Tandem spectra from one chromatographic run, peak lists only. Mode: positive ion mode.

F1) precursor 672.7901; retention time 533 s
87.0498 6
89.0651 4
99.0848 4
115.0800 5
117.0959 10
133.0923 11
157.1275 4
175.1384 8
177.1153 4
233.1781 5
349.1857 4
389.2497 3
419.2641 4
447.2981 6
469.2998 3
505.3346 4
535.3455 3
563.3795 4
614.7427 5
615.0851 5
653.4130 4
669.1138 6
669.4472 21
669.7650 4
669.9456 15
670.0993 3
670.4588 100
670.9597 64

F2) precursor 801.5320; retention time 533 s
99.0867 4
103.0452 2
115.0794 2
117.0955 5
147.0696 2
157.1083 3
157.1259 2
175.1373 4
186.1290 4
205.1113 2
215.1486 2
233.1779 3
331.2137 2
361.1857 2
371.2425 2
389.2541 3
419.2294 3
447.2971 4
477.2697 2
505.3354 3
535.3053 3
563.3795 2
593.3514 3
621.4210 2
651.3937 3
709.4409 3
767.4778 4
801.5301 100

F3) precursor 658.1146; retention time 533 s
89.0644 28
99.0856 56
115.0795 76
117.0960 81
133.0911 100
144.0810 28
175.1367 52
177.1170 38
233.1803 60
313.2062 23
331.2150 24
389.2494 23
419.2661 22
447.2923 38
477.2988 22
505.3423 33
551.3399 27
581.3430 23
595.3663 22
600.0726 30
609.3879 31
623.4000 29
637.4092 22
651.4304 24
654.7520 29
655.0966 30
655.4241 27
655.7735 29

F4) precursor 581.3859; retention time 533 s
81.0367 2
87.0515 3
115.0802 2
117.0971 9
157.1061 2
175.1386 4
233.1815 2
299.1424 100
300.1450 6
305.1613 2
313.2017 5
331.2124 5
338.2028 2
363.2022 3
389.2527 11
425.2593 3
445.2802 2
447.2933 6
448.3015 2
454.2837 2
479.2854 2
483.3070 2
483.8099 2
505.3355 6
537.3237 3
541.3527 3
563.3782 4
581.3843 62

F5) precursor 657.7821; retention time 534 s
87.0502 26
89.0649 57
99.0848 43
115.0806 42
117.0960 100
133.0913 68
144.0811 31
157.1248 44
175.1366 69
177.1161 54
188.1066 29
233.1788 29
371.2410 26
389.2569 61
411.2564 27
425.2599 25
433.2784 37
447.2892 45
449.2782 23
477.3112 23
498.3108 30
505.3308 37
563.3795 36
600.0743 23
654.4194 31
654.7532 57
655.0925 31
655.4329 68

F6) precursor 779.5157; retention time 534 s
87.0505 2
99.0854 3
103.0431 2
115.0785 2
117.0953 7
157.1075 3
157.1274 3
175.1374 4
186.1294 3
215.1515 2
233.1772 3
313.2004 2
331.2154 2
375.2026 3
389.2531 4
433.2410 3
447.2916 3
491.2861 3
505.3326 2
549.3267 3
563.3743 2
607.3683 3
621.4172 3
665.4124 3
666.4092 1
723.4520 3
724.4610 2
779.5159 100

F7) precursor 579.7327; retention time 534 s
87.0474 22
89.0644 26
99.0852 19
117.0958 93
133.0921 26
173.1053 16
175.1365 20
177.1177 19
186.1276 17
233.1794 37
299.1437 100
313.2018 21
363.2035 23
389.2522 55
421.2409 33
447.2944 71
448.3007 29
503.3260 17
505.3434 39
506.3358 19
563.3722 20
570.3701 17
576.3797 39
576.7050 44

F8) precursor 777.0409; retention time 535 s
99.0863 39
103.0447 42
115.0805 43
117.0957 100
157.1258 65
161.0857 35
175.1370 97
186.1274 50
233.1778 72
313.1996 27
331.2114 33
375.2033 47
389.2531 73
433.2390 39
447.2951 50
491.2832 46
505.3384 40
549.3281 44
563.3853 25
607.3722 44
665.4090 32
666.4091 28
679.4688 26
722.4689 27
723.4537 40
752.1542 34
752.4982 44
752.8262 29

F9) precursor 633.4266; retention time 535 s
87.0497 9
89.0657 8
99.0852 12
103.0443 8
115.0793 14
117.0946 21
133.0930 7
175.1370 11
233.1767 6
331.1038 7
331.2120 6
332.1079 10
371.2416 6
389.2534 13
407.1884 6
447.2609 9
447.2912 15
465.2334 6
505.3344 14
534.3165 8
563.3676 7
581.3233 7
621.4248 6
630.0778 69
630.4149 100
630.7516 65
631.0847 28
631.4214 12

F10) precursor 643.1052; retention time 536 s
89.0655 45
99.0867 41
115.0813 30
117.0965 100
133.0911 67
157.1269 27
175.1371 56
177.1149 41
233.1799 28
313.2046 28
331.2141 24
361.2258 23
389.2503 71
393.2055 26
437.2350 27
447.2921 54
463.2888 30
505.3356 47
521.3340 28
549.3596 33
563.3765 29
607.4001 31
639.7357 27
639.9144 23
640.0848 56
640.4156 49
640.7517 61
641.4208 27

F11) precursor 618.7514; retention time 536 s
87.0504 14
89.0651 11
99.0874 14
103.0449 17
115.0787 10
117.0963 29
133.0902 9
175.1365 24
233.1782 10
331.2070 15
363.1648 27
371.2458 12
389.2527 37
421.1964 11
447.2965 30
448.3011 10
454.2660 10
479.2449 13
505.3383 28
537.2801 13
563.3801 23
595.3264 13
607.3942 9
615.4012 60
615.7411 100
616.0749 66
616.4071 29
616.7443 12

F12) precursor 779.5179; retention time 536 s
87.0508 2
99.0865 2
103.0449 2
117.0960 6
133.0902 2
157.1100 3
157.1249 3
161.0860 2
175.1367 4
186.1272 4
215.1505 2
233.1784 4
313.2025 2
331.2168 2
371.2392 2
389.2530 4
433.2406 2
447.2939 5
491.2877 3
505.3367 2
506.3467 2
549.3254 3
563.3790 2
607.3661 3
621.4227 2
665.4127 2
723.4619 4
779.5157 100

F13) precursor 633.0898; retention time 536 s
103.0459 3
117.0978 10
133.0907 4
157.1259 3
175.1360 6
177.1165 3
313.1999 4
331.1089 3
331.2114 3
332.1110 4
343.1044 3
371.2456 3
389.2166 4
389.2525 4
389.7189 3
407.1936 5
447.2918 6
487.3274 3
505.3333 5
563.3698 5
611.0572 3
621.4080 3
629.7351 6
630.0823 87
630.4165 100
630.7503 53
631.0857 23
631.4185 11

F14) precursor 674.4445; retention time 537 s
87.0499 7
99.0855 8
115.0797 4
117.0963 17
133.0910 5
157.1075 4
157.1279 5
175.1342 12
233.1795 7
255.1625 4
389.2504 15
447.2948 14
448.2636 5
505.3341 7
506.3143 4
525.2852 3
535.3337 4
563.3790 8
564.3704 3
583.3372 6
593.3807 5
621.4249 5
641.3757 5
670.9618 16
671.4192 5
671.4651 10
672.7436 8
674.4438 100

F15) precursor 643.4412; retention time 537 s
89.0651 29
99.0871 29
115.0813 24
117.0955 100
133.0906 46
157.1085 28
157.1272 24
175.1365 64
233.1797 32
313.2012 27
331.2094 19
371.2460 18
375.2312 16
389.2532 61
393.2121 15
437.2387 20
447.2936 72
448.2951 17
462.2818 18
505.3348 49
506.3419 20
563.3787 30
564.3798 17
607.4009 21
611.3636 38
621.4193 21
640.0806 17
640.4174 36

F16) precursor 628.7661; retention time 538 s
99.0855 35
115.0791 21
117.0952 65
133.0905 37
157.1087 23
157.1275 19
175.1360 69
177.1149 39
233.1776 29
313.2025 21
331.1058 100
331.2125 24
343.1043 30
371.2446 19
389.2487 43
393.2127 25
419.2574 18
447.2928 47
451.2487 24
493.3026 19
505.3333 42
563.3755 36
607.3988 17
621.4169 21
625.4055 59
625.7375 38
626.0743 42
626.3928 22

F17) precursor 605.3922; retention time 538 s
87.0504 9
99.0863 5
103.0459 6
117.0957 10
157.1070 3
157.1250 4
175.1377 6
313.2037 4
319.1391 4
331.2118 8
377.1839 5
389.2532 8
390.2634 3
432.2542 3
445.2732 3
447.2980 14
448.3005 4
461.2765 4
487.3208 3
490.2953 3
493.2882 3
505.3350 8
506.3382 3
548.3397 5
551.3062 3
563.3829 3
603.4094 6
605.3923 100

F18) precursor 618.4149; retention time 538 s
87.0488 4
89.0640 5
99.0867 5
115.0820 4
117.0968 10
133.0923 5
157.1286 3
175.1373 14
177.1211 4
233.1759 5
389.2512 8
396.7240 4
421.2033 5
447.2942 11
448.3059 4
505.3307 5
506.3423 4
509.2966 3
563.3422 4
564.3814 3
595.3327 5
615.0640 7
615.4066 100
615.7432 91
616.0764 61
616.4108 22
616.7340 8

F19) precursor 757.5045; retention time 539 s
87.0495 2
99.0854 2
115.0795 2
117.0606 3
117.0957 8
157.1080 4
157.1269 2
175.1363 4
186.1297 2
233.1784 4
313.2032 2
331.2190 2
389.2150 3
389.2541 4
429.2841 1
447.2573 4
447.2917 4
505.3000 4
505.3334 3
563.3746 3
621.4005 2
622.3947 2
679.4255 4
728.4981 2
737.4718 5
738.1562 2
738.4751 2
757.5038 100

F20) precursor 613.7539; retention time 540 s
87.0495 12
89.0652 14
115.0804 21
117.0966 31
133.0902 26
157.1272 22
175.1378 27
177.1142 13
233.1807 15
313.2014 16
347.2007 12
349.1859 15
355.0702 16
363.1694 12
389.2541 29
419.2643 14
447.2968 35
477.3078 11
505.3338 26
506.3395 11
563.3796 24
581.3550 16
610.3893 14
610.7328 16
611.0750 22
611.3915 100
611.7390 12
611.8873 74

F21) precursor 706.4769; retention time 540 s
87.0498 18
89.0658 28
99.0843 15
115.0811 26
117.0966 72
133.0906 51
144.0817 20
157.1275 27
175.1369 58
177.1181 30
233.1779 22
411.2515 14
425.2658 14
505.3273 14
579.3746 15
623.4058 14
637.4073 18
648.7689 28
649.1010 17
649.4366 14
670.9574 15
695.4561 14
699.1028 16
703.1157 27
703.4570 27
703.7975 19
704.1161 16
706.4702 100

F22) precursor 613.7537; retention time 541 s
87.0500 29
89.0650 26
99.0855 19
117.0960 45
133.0901 31
157.1271 18
166.0953 14
175.1372 51
177.1164 26
233.1789 23
313.1978 22
331.2114 16
349.1847 28
355.0761 27
356.0718 19
389.2519 61
407.2286 20
447.2967 48
465.2712 17
476.2919 16
505.3267 37
534.3354 18
563.3741 37
581.3533 32
610.4000 22
610.7300 28
611.3873 100
611.8911 56

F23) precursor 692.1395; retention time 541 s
87.0489 41
89.0655 45
99.0860 40
115.0821 28
117.0961 94
133.0908 55
157.1268 53
175.1370 100
177.1165 56
233.1769 42
389.2538 64
419.2620 30
447.2901 71
505.3336 71
563.3744 42
595.3704 28
621.4095 33
625.3771 30
634.0916 31
634.4293 58
634.7628 29
653.4097 31
667.4232 30
679.4578 29
688.4436 45
688.7817 79
689.1183 84
689.4512 46

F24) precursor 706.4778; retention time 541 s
87.0500 34
89.0656 34
99.0860 37
115.0813 44
117.0955 85
133.0907 47
144.0814 28
157.1279 55
175.1370 100
177.1149 46
184.0758 23
233.1810 28
349.1862 28
361.2253 22
389.2525 35
418.2570 23
505.3408 25
537.3312 24
621.4127 27
648.7717 59
649.1053 44
649.4371 23
670.4567 22
670.9541 26
703.1246 33
703.4622 63
703.7823 43
706.4696 94

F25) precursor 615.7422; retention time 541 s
87.0504 5
89.0648 5
99.0872 6
115.0794 4
117.0959 13
133.0914 7
144.0834 4
157.1269 6
175.1381 9
233.1787 4
313.2044 6
331.2086 4
349.1869 6
371.2426 4
389.2548 13
407.2260 3
418.2601 4
447.2906 16
476.3020 5
505.3339 10
506.3318 3
523.3094 4
563.3677 10
564.3838 3
581.3540 4
592.3772 3
613.7033 4
615.7414 100

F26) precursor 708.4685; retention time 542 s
89.0658 4
99.0861 5
115.0807 4
117.0967 11
133.0915 7
144.0820 5
157.1277 4
175.1359 9
177.1171 8
184.0770 5
188.1074 4
233.1812 4
389.2484 5
425.2673 4
477.3054 4
505.3392 4
563.3824 4
565.3539 5
648.7700 7
649.1019 6
649.4347 7
653.4421 4
705.4393 4
705.7768 4
706.4673 19
706.7650 6
706.9680 14
708.4666 100

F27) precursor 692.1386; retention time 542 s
87.0487 28
89.0653 35
99.0864 27
108.0913 22
115.0793 30
117.0960 100
133.0897 65
157.1271 22
175.1367 73
177.1175 43
233.1777 25
313.2020 29
331.2141 22
377.2160 21
389.2505 47
447.2939 40
505.3340 25
563.3805 23
579.3704 20
621.4208 23
634.0939 20
667.4217 22
679.4598 23
681.4383 25
688.4514 37
688.7839 55
689.1146 51
689.4474 45

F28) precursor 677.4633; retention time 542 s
87.0499 60
89.0662 33
99.0855 38
115.0795 32
117.0955 100
133.0908 97
144.0822 25
157.1268 48
166.0946 28
175.1363 71
177.1173 35
233.1808 36
381.2402 30
389.2495 26
405.2520 27
419.2576 29
449.2778 27
463.2901 33
479.2829 26
521.3302 27
619.4149 51
619.7594 49
623.3917 35
653.4097 37
667.4258 43
674.1090 79
674.4390 92
674.7765 54

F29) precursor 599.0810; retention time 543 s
81.0364 26
99.0856 50
117.0956 100
133.0913 32
157.1257 35
175.1369 42
177.1159 29
233.1769 37
305.1589 36
313.1997 30
331.2103 47
389.2527 70
425.2657 27
445.2776 26
447.2928 70
479.2810 24
483.3088 36
505.3415 71
506.3417 35
537.3311 24
563.3790 56
564.3865 26
595.3652 58
595.6287 24
595.7175 36
595.8853 39
596.0548 33
596.3924 49

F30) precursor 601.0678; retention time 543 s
87.0504 4
89.0654 4
117.0967 16
133.0898 6
175.1368 12
177.1171 5
233.1757 4
313.1980 4
331.2137 6
363.2025 3
389.2526 12
396.2408 5
421.2413 4
425.2661 4
429.2871 3
447.2935 12
448.2979 4
461.2792 4
479.2869 4
483.3056 4
505.3355 5
541.3486 4
563.3802 6
595.3688 5
598.0514 4
598.3834 3
599.3914 4
601.0656 100

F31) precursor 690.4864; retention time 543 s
87.0494 26
89.0663 37
99.0854 44
115.0794 37
117.0957 62
133.0904 64
157.1285 33
175.1364 68
177.1165 42
233.1784 31
389.2542 36
433.2614 18
447.2917 37
477.3009 18
503.3203 21
505.3372 38
563.3730 19
621.4235 19
634.4289 23
639.4009 20
664.4283 18
669.4070 21
679.4598 26
681.4421 18
687.4282 20
688.1060 100
688.4470 96
688.7852 71

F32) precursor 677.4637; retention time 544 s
87.0497 27
99.0859 47
115.0809 33
117.0956 100
133.0902 83
157.1261 34
175.1376 77
177.1165 57
363.2010 25
389.2570 26
391.2311 24
393.2121 27
405.2491 26
419.2653 25
447.2921 53
505.3168 29
505.3418 30
521.3295 29
535.3452 36
593.3885 31
621.4151 25
637.4142 24
651.4297 27
667.4213 29
673.7662 26
674.1033 47
674.4446 37
674.7753 24

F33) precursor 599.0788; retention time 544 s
99.0853 22
115.0810 27
117.0962 86
133.0898 30
157.1085 29
175.1366 61
177.1143 32
233.1784 31
313.1968 32
331.2141 31
363.1992 41
389.2530 85
421.2487 34
425.2621 35
447.2946 100
448.3001 33
479.2879 21
483.3062 26
503.3190 25
505.3358 43
537.3269 24
563.3734 68
595.3666 43
595.6382 22
595.7100 26
595.8775 38
596.0569 44
596.3835 55

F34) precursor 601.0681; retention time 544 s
87.0493 4
99.0879 3
117.0959 7
133.0910 4
157.1065 4
157.1265 5
175.1361 6
177.1183 4
233.1796 4
313.1989 4
331.2087 6
367.2207 4
371.2422 4
389.2541 8
390.2561 3
396.2406 4
425.2644 4
429.2858 3
447.2959 12
448.2969 3
454.2852 4
479.2829 3
505.3342 9
506.3474 4
537.3247 6
563.3723 6
595.3636 6
601.0654 100

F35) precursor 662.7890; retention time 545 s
89.0667 31
99.0848 38
115.0798 45
117.0964 90
133.0903 76
151.0899 25
157.1277 33
175.1370 100
177.1174 46
233.1792 29
377.2178 30
389.2491 29
391.2339 30
419.2672 38
447.2906 38
463.2847 24
477.3022 32
491.3221 26
505.3439 27
535.3445 24
563.3753 33
565.3542 31
581.3563 26
653.4050 27
659.4358 64
659.7679 86
660.1030 49
660.4360 31

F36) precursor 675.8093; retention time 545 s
87.0495 35
89.0638 39
99.0855 54
117.0960 100
133.0906 94
144.0818 49
157.1261 47
175.1357 61
177.1176 66
233.1780 62
255.1590 32
331.2148 32
389.2511 52
433.2750 37
447.2903 70
463.2889 34
505.3336 50
535.3552 35
549.3606 36
563.3762 47
565.3528 33
593.3834 33
639.4019 35
650.0968 32
672.7425 42
673.4332 74
673.7712 58
674.1046 60

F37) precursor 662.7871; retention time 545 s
87.0493 29
89.0654 28
99.0859 36
103.0434 18
115.0805 30
117.0958 100
133.0901 52
157.1268 31
166.0965 19
175.1374 42
177.1172 27
233.1760 28
377.2179 17
389.2522 48
405.2465 18
421.2453 18
447.2924 37
449.2683 21
463.2910 17
493.2999 19
505.3388 33
521.3304 24
563.3715 17
565.3615 18
651.4178 20
659.4285 23
659.7676 29
660.0951 24

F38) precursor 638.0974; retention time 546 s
87.0499 87
99.0852 17
103.0439 20
115.0801 24
117.0952 47
133.0908 32
157.1269 27
175.1376 51
233.1775 22
313.2020 36
331.2099 19
363.1636 26
371.2451 19
389.2564 45
421.2463 16
447.2937 57
483.2927 22
505.3341 41
506.3411 17
563.3749 27
595.3484 17
617.4097 16
621.4211 35
634.7546 85
635.0904 100
635.1512 42
635.4249 59
635.7490 46

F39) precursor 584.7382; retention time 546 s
87.0499 7
99.0856 8
115.0802 12
117.0964 17
133.0917 10
157.1260 8
175.1366 14
299.1412 100
300.1432 21
301.1566 50
313.2010 10
319.1725 9
331.2127 13
371.2480 7
377.2157 10
389.2537 21
403.2446 7
433.2735 8
435.2638 7
445.2805 7
447.2961 22
490.3179 8
493.2959 9
505.3356 10
548.3552 7
563.3744 11
582.3693 13
582.8727 9

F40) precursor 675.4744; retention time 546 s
87.0497 18
89.0648 31
99.0857 16
115.0794 22
117.0959 100
133.0911 53
144.0825 19
157.1262 16
175.1378 40
177.1179 24
233.1775 27
389.2539 46
433.2741 20
447.2926 56
481.2570 18
484.3003 19
505.3372 36
539.3115 16
563.3788 41
597.3463 17
607.3905 15
621.4191 24
649.4341 25
649.7665 32
650.4313 16
655.3906 23
673.4388 59
673.7742 67

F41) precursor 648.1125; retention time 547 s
87.0501 38
89.0649 56
99.0855 41
103.0444 29
115.0800 36
117.0958 95
133.0904 100
151.0912 29
157.1277 38
175.1375 82
177.1171 34
233.1789 45
377.2182 32
389.2523 52
405.2516 30
419.2666 31
447.2964 70
463.2881 34
477.3072 29
505.3301 56
563.3829 36
593.3891 35
621.4233 34
637.4139 48
644.7592 42
645.0891 57
645.4225 38
645.7573 41

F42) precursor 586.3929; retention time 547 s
87.0496 5
117.0965 10
131.0784 4
133.0923 6
157.1275 5
175.1377 10
299.1427 56
300.1441 14
301.1576 46
302.1642 5
313.2015 8
331.2102 5
374.2307 5
377.2174 4
389.2532 12
403.2563 4
432.2807 5
435.2583 4
447.2940 14
448.3005 8
461.2976 5
491.3142 4
505.3360 6
506.3366 6
519.3370 4
563.3751 10
584.8814 5
586.3914 100

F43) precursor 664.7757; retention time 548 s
89.0660 6
99.0857 6
117.0956 13
133.0897 8
157.1270 6
175.1383 11
177.1176 7
331.2113 5
371.2416 6
389.2545 14
404.2419 6
433.2701 7
437.2375 7
447.2949 16
448.2981 5
462.2852 5
491.3048 6
505.3380 16
520.3234 7
549.3605 6
563.3754 9
609.4105 8
609.7448 5
611.3607 6
621.4155 7
661.7552 7
662.4401 6
664.7752 100

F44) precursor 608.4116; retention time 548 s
81.0371 29
87.0509 32
103.0430 43
108.0913 28
117.0956 92
133.0924 45
147.0698 35
157.1265 74
175.1370 96
233.1786 54
255.1608 28
313.2062 52
331.2116 60
381.2277 28
389.2539 94
390.2577 42
391.1921 28
410.2409 31
447.2935 91
448.2968 42
468.2898 32
505.3372 100
526.3244 36
563.3791 54
586.3876 43
605.3923 100
605.7192 56
606.3945 51

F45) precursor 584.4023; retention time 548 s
87.0491 9
99.0856 9
117.0960 16
151.0870 8
157.1261 12
175.1365 11
233.1809 11
299.1426 100
300.1468 19
301.1566 26
313.2054 13
331.2069 11
371.2461 11
377.2156 10
389.2515 18
390.2546 14
432.2754 8
435.2591 11
447.2939 22
503.3211 9
505.3329 13
551.3374 11
563.3719 12
581.0443 28
581.3802 36
581.7097 10
582.3716 26
582.8635 13

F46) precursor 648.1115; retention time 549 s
87.0489 33
89.0652 49
99.0850 32
115.0806 40
117.0949 100
133.0896 70
144.0815 23
175.1368 75
177.1171 28
255.1592 24
313.1992 26
331.2132 24
389.2533 67
393.2146 31
433.2765 23
440.2720 30
447.2919 54
448.3019 21
498.3091 23
505.3364 50
506.3424 22
563.3738 48
567.3320 23
609.3876 21
621.4181 43
625.3734 27
644.7467 42
645.0917 38

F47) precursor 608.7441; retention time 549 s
87.0501 48
89.0652 40
103.0455 49
117.0957 71
133.0893 38
157.1252 40
175.1379 95
186.1295 31
233.1774 65
313.2021 51
331.2141 46
333.1549 42
389.2500 81
391.2000 44
410.2522 35
439.2547 53
447.2910 100
448.2985 66
449.2385 37
468.2859 37
505.3360 73
507.2806 45
563.3746 50
565.3175 44
605.4050 82
605.7308 50
606.3964 62
606.6444 43

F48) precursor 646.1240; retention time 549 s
87.0503 27
89.0655 34
99.0858 47
115.0795 28
117.0955 100
133.0906 64
157.1082 31
157.1274 45
175.1372 57
177.1167 50
233.1782 58
313.1995 38
371.2362 39
389.2531 82
393.2149 39
447.2917 66
498.3136 34
498.8133 25
505.3355 52
563.3823 37
621.4152 42
625.3787 32
626.3845 23
643.0482 35
643.1637 47
643.4080 59
644.0845 50
644.4191 83

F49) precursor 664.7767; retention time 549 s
87.0504 7
89.0640 8
99.0866 7
115.0791 8
117.0956 18
133.0912 10
144.0804 6
157.1076 7
175.1368 15
233.1805 8
313.2004 7
375.2255 7
389.2535 15
404.2405 8
433.2617 7
437.2365 8
447.2914 22
462.2840 10
505.3355 17
520.3287 7
549.3500 7
553.3216 6
563.3799 15
607.3903 8
611.3658 8
621.4168 11
662.3942 6
664.7729 100

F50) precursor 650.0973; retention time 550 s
87.0500 6
99.0857 5
115.0807 5
117.0960 14
133.0903 11
157.1260 5
175.1371 10
177.1178 5
233.1789 7
389.2534 16
393.2113 13
419.2623 5
440.2707 5
447.2933 13
448.2964 5
469.2870 6
498.3144 5
498.8090 5
505.3361 15
527.3331 7
563.3764 10
607.4017 5
621.4171 7
625.3734 5
647.4168 5
647.7381 6
648.3929 5
650.0978 100

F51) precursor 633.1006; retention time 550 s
87.0499 54
89.0647 39
99.0858 56
115.0804 37
117.0957 100
133.0896 67
144.0807 42
157.1281 28
175.1367 85
177.1153 31
197.1178 27
233.1798 47
313.2022 33
349.1837 33
371.2388 26
389.2528 74
407.2271 26
419.2610 31
447.2915 87
448.2971 25
505.3358 80
563.3727 58
581.3549 31
621.4117 48
630.0862 51
630.4213 55
630.7471 32
631.4031 34

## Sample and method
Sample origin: Mus musculus
MS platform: impact
Extract: 50% methanol
Infection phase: post
Treatment: Trypanosoma cruzi infection (CL+Luc)
Health: Chagas disease (infected)
Time: day 35 post-infection
Material: feces
Latitude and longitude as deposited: 32.84 N, 117.26 W
Method: LC-MS C18 positive ESI, maXis Impact
Accession: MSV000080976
